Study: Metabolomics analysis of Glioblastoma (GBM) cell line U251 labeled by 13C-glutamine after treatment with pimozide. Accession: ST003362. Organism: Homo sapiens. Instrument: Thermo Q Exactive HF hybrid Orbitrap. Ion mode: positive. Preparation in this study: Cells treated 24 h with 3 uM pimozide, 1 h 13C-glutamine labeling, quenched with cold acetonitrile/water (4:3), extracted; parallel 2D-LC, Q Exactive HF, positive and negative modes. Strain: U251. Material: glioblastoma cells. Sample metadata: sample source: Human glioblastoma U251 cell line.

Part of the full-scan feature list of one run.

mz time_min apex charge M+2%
174.058 5.29 6.7e5 1 -
113.034 5.29 1.7e5 - -
241.203 5.30 5.7e5 2 -
197.000 5.30 4.3e5 - -
258.169 5.30 2.2e5 - -
302.195 5.31 3.5e5 - -
526.315 5.33 3.6e5 1 -
259.201 5.34 2.4e5 - -
137.046 5.34 3.5e5 - -
137.081 5.34 2.3e5 - -
524.299 5.35 4.3e5 1 -
189.073 5.37 2.1e5 - -
263.158 5.38 1.5e5 - -
601.333 5.39 1.6e5 - -
209.118 5.39 1.5e5 - -
186.076 5.39 2.0e5 - -
168.065 5.40 1.6e5 - -
192.159 5.40 2.8e5 - -
124.087 5.41 7.9e5 1 -
263.096 5.41 8.2e5 - -
599.317 5.41 1.5e5 1 -
206.084 5.42 7.7e5 - -
192.086 5.42 2.4e5 - -
146.117 5.42 2.0e5 - -
298.114 5.43 3.1e5 - -
220.081 5.44 1.7e5 - -
262.164 5.44 3.4e5 - -
166.072 5.44 7.8e5 1 -
267.145 5.48 7.1e5 1 -
88.112 5.49 6.3e5 - -
247.166 5.50 2.2e5 - -
160.133 5.52 1.9e5 - -
137.059 5.55 4.4e5 - -
131.016 5.56 3.7e5 - -
85.010 5.57 1.7e5 - -
144.982 5.57 5.6e5 - -
150.038 5.57 5.6e5 - -
102.037 5.57 3.2e5 - -
149.046 5.58 6.5e5 - -
100.112 5.58 5.0e5 - -
